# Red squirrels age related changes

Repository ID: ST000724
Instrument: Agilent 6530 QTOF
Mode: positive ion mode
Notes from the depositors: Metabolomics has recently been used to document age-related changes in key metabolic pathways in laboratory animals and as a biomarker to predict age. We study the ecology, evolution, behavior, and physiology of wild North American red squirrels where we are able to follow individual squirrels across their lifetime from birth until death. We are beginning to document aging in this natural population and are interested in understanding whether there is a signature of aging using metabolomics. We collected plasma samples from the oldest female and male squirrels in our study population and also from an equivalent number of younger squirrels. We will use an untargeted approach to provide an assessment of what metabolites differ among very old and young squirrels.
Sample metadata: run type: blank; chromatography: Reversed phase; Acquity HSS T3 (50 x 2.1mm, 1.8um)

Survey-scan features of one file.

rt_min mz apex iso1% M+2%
23.03 915.702 3.2e3 - -
23.04 452.379 4.4e3 - -
23.05 409.239 6.7e3 - -
23.05 469.371 5.2e3 - -
23.05 642.414 5.1e3 - -
23.05 182.969 4.3e3 - -
23.05 309.211 3.8e3 - -
23.05 143.029 3.2e3 - -
23.06 790.559 1.7e4 49 -
23.06 650.421 6.5e3 39 -
23.06 567.411 5.0e3 - -
23.06 179.143 3.5e3 - -
23.06 628.908 3.2e3 - -
23.07 391.357 1.0e4 31 -
23.07 251.200 9.5e3 - -
23.07 649.419 9.3e3 - -
23.07 584.385 5.7e3 64 -
23.07 560.448 5.7e3 - -
23.07 445.365 4.7e3 39 -
23.07 454.340 4.0e3 45 -
23.07 451.375 1.5e4 - -
23.07 269.248 1.4e4 24 -
23.07 540.363 6.7e3 - -
23.07 605.472 6.2e3 - -
23.07 560.441 5.9e3 - -
23.07 365.203 5.1e3 - -
23.07 347.228 4.3e3 - -
23.07 794.540 4.0e3 61 -
23.07 648.427 3.6e3 - -
23.07 174.614 3.2e3 - -
23.07 540.857 3.2e3 - -
23.07 562.871 3.0e3 - -
23.08 297.243 1.5e4 21 -
23.08 496.342 1.2e4 - -
23.08 639.460 1.0e4 - -
23.08 433.364 7.9e3 28 -
23.08 317.228 7.5e3 - -
23.08 537.415 7.2e3 55 -
23.08 969.678 3.2e3 - -
23.09 421.364 1.1e4 37 -
23.09 522.417 7.6e3 - -
23.09 315.252 7.1e3 - -
23.09 337.272 6.3e3 - -
23.09 811.539 5.5e3 - -
23.09 641.486 3.9e3 - -
23.09 347.288 3.8e3 - -
23.09 317.725 3.1e3 - -
23.10 421.367 1.4e4 30 -
23.10 474.361 7.3e3 - -
23.10 693.464 5.7e3 45 -
23.10 832.572 4.3e3 - -
23.10 902.744 3.3e3 - -
23.10 646.297 3.3e3 - -
23.11 489.357 5.4e3 - -
23.11 793.565 3.5e3 - -
23.11 501.390 3.2e3 - -
23.11 818.571 3.1e3 - -
23.12 494.368 5.0e3 - -
23.12 850.613 3.1e3 - -
23.12 661.477 3.1e3 - -
23.12 191.110 1.4e4 - -
23.12 371.318 5.0e3 - -
23.13 74.096 1.9e4 - -
23.13 783.576 1.5e4 62 20
23.13 493.213 1.3e4 29 37
23.13 279.159 1.2e4 - -
23.13 71.086 1.1e4 - -
23.13 518.235 9.2e3 37 -
23.13 311.237 7.7e3 - -
23.13 405.372 5.9e3 31 -
23.13 57.070 5.9e3 - -
23.13 422.333 5.4e3 - -
23.13 863.646 5.1e3 - -
23.13 386.248 5.1e3 - -
23.13 261.150 4.7e3 - -
23.13 864.622 3.8e3 74 -
23.13 513.366 3.3e3 - -
23.13 760.560 3.2e3 60 -
23.14 113.132 1.3e4 - -
23.14 464.375 1.2e4 - -
23.14 843.604 6.5e3 - -
23.14 475.239 5.9e3 - -
23.14 235.633 4.4e3 - -
23.14 529.418 3.2e3 - -
23.15 814.559 1.5e4 51 -
23.15 830.560 3.8e3 - -
23.15 781.559 3.7e3 - -
23.15 435.354 3.4e3 - -
23.16 547.432 1.0e4 39 -
23.16 499.377 9.8e3 31 -
23.16 505.423 4.3e3 - -
23.16 580.498 4.1e3 - -
23.17 199.169 1.6e4 15 -
23.17 772.548 7.0e3 46 -
23.17 338.738 6.9e3 - -
23.17 477.391 6.4e3 - -
23.17 235.169 5.2e3 - -
23.17 163.147 4.6e3 - -
23.17 535.386 3.4e3 - -
23.17 336.290 2.0e4 - -
